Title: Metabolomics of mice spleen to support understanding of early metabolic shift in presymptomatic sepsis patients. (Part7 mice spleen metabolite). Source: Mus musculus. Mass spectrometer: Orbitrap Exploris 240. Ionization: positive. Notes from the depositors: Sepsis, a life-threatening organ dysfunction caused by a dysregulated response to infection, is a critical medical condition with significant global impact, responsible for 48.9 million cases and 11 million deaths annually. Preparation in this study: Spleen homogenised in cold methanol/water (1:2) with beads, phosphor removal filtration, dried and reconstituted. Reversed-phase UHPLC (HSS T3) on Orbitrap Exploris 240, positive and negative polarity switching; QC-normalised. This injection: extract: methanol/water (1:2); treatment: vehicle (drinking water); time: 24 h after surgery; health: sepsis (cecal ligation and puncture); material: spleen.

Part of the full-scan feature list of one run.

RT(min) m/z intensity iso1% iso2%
2.60 173.092 2.3e6 8 2
2.60 213.085 7.1e5 - -
2.61 200.103 2.6e6 9 1
2.61 201.087 2.3e6 9 1
2.62 84.044 1.0e6 4 -
2.66 370.172 9.9e5 16 -
2.70 275.135 6.2e5 12 -
2.70 80.049 4.3e5 - -
2.70 239.642 3.9e5 25 -
2.72 360.122 4.2e5 15 9
2.72 304.162 3.2e5 12 -
2.73 242.186 4.0e5 14 -
2.80 235.092 3.9e5 10 -
2.81 118.086 9.4e5 - -
2.87 248.124 2.3e6 10 1
2.88 231.097 3.9e5 10 -
2.88 230.113 3.9e5 - -
2.91 324.167 1.1e6 15 2
2.95 310.176 1.1e6 16 2
2.96 215.648 8.8e5 16 -
2.97 117.959 1.7e6 - -
2.97 89.964 7.8e5 - -
2.97 265.085 4.1e5 9 -
3.01 262.140 2.1e6 11 1
3.01 262.176 1.2e6 11 -
3.01 187.108 5.7e5 8 -
3.01 166.086 4.3e5 - -
3.03 319.140 7.5e5 16 -
3.05 72.081 7.6e5 - -
3.05 280.182 3.0e5 31 -
3.08 72.081 2.4e6 4 -
3.09 276.119 3.1e5 12 -
3.11 349.208 2.1e6 15 2
3.11 204.087 9.1e5 9 -
3.11 186.076 3.3e5 9 -
3.13 173.092 3.5e5 8 -
3.18 212.113 6.1e5 10 -
3.18 163.060 4.3e5 6 -
3.18 217.068 3.1e5 8 -
3.19 275.135 5.1e5 10 -
3.24 290.171 1.4e6 13 1
3.28 221.113 1.1e6 - -
3.28 203.103 5.6e5 8 -
3.29 191.103 3.1e6 8 1
3.29 173.092 3.4e5 8 -
3.30 330.693 4.1e5 32 -
3.30 74.060 3.4e5 - -
3.33 118.086 9.1e5 - -
3.33 80.049 5.3e5 - -
3.33 73.969 3.8e5 - -
3.34 117.959 1.6e6 2 9
3.34 278.117 9.5e5 11 5
3.35 549.100 3.4e5 22 47
3.36 80.049 5.1e5 - -
3.37 251.106 7.8e5 9 4
3.37 266.075 6.1e5 10 -
3.45 441.111 3.5e5 17 8
3.45 275.160 3.1e5 13 -
3.48 240.095 3.9e5 11 -
3.50 304.161 2.2e6 11 1
3.50 246.145 1.6e6 12 1
3.50 129.066 3.2e5 5 -
3.53 201.087 7.0e5 8 -
3.55 205.118 1.2e6 9 -
3.55 152.057 3.0e5 4 -
3.57 72.081 1.5e6 4 -
3.58 80.049 5.2e5 - -
3.61 221.113 2.8e6 5 -
3.61 203.103 5.2e5 9 -
3.63 118.086 9.5e5 - -
3.69 136.062 6.7e5 6 -
3.69 248.124 4.3e5 10 -
3.69 317.193 3.8e5 13 -
3.74 274.632 3.5e5 50 -
3.76 118.086 9.0e5 - -
3.78 229.118 3.0e5 11 -
3.79 86.096 2.5e6 - -
3.83 87.100 7.2e5 2 -
3.83 232.027 7.1e5 6 10
3.83 69.070 5.3e5 4 -
3.83 447.203 3.9e5 - -
3.85 116.107 8.0e5 7 -
3.85 345.224 3.5e5 16 -
3.89 218.114 3.4e5 8 -
3.93 118.086 9.5e5 - -
3.94 89.964 8.1e5 - -
3.94 135.969 4.0e5 - -
3.94 264.873 3.0e5 6 -
3.99 375.235 3.2e5 18 -
4.01 296.124 4.0e5 15 -
4.02 104.071 5.1e5 - -
4.03 242.089 3.2e5 8 12
4.03 143.118 3.1e5 10 -
4.04 118.086 1.5e6 - -
4.04 141.158 1.1e6 - -
4.04 95.153 6.2e5 5 -
4.08 260.172 1.3e6 10 -
4.11 150.055 5.5e5 9 -
4.11 168.066 5.2e5 9 -
4.14 219.098 7.4e5 9 -
